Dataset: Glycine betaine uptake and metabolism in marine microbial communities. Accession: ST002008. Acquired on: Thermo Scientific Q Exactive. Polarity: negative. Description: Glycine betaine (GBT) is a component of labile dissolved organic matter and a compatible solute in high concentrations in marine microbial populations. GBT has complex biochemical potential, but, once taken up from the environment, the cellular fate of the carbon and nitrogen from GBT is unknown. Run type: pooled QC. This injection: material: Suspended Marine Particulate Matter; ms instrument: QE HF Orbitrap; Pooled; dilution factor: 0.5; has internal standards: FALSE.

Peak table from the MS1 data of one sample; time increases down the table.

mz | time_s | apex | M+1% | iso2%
236.9150 | 651 | 1.2e5 | - | -
136.0507 | 652 | 5.0e5 | - | -
163.0619 | 652 | 4.4e5 | - | -
92.0243 | 652 | 3.3e5 | - | -
157.0512 | 652 | 3.0e5 | - | -
175.0621 | 652 | 2.1e5 | - | -
162.0667 | 652 | 2.0e5 | - | -
110.0349 | 652 | 1.9e5 | - | -
198.0782 | 652 | 1.6e5 | - | -
161.0454 | 652 | 1.2e5 | - | -
322.8629 | 652 | 1.1e5 | - | -
227.9159 | 653 | 1.3e5 | - | -
346.8776 | 654 | 1.2e5 | - | -
60.9566 | 655 | 3.6e5 | - | -
60.9795 | 655 | 2.3e5 | - | -
60.9738 | 655 | 1.9e5 | - | -
92.0495 | 655 | 9.0e4 | - | -
107.0434 | 656 | 3.1e5 | - | -
173.0460 | 656 | 1.2e5 | - | -
61.0170 | 659 | 4.8e5 | - | -
79.9562 | 659 | 1.2e5 | - | -
348.8701 | 659 | 1.0e5 | - | -
87.0077 | 659 | 1.3e5 | - | -
61.0270 | 660 | 3.5e5 | - | -
253.9031 | 660 | 1.8e5 | - | -
284.2681 | 662 | 1.0e5 | - | -
228.0224 | 663 | 2.1e5 | - | -
237.1245 | 663 | 1.2e5 | - | -
117.9277 | 663 | 9.2e4 | - | -
272.9247 | 665 | 1.2e5 | - | -
80.9157 | 665 | 1.0e5 | - | -
61.9982 | 666 | 2.4e5 | - | -
247.9121 | 666 | 1.4e5 | - | -
256.2366 | 666 | 1.1e5 | - | -
182.9551 | 667 | 1.1e5 | - | -
114.9353 | 668 | 2.8e5 | - | -
112.9982 | 669 | 1.2e5 | - | -
286.8889 | 670 | 1.9e5 | - | -
60.9666 | 671 | 4.0e5 | - | -
158.0076 | 673 | 2.8e5 | - | -
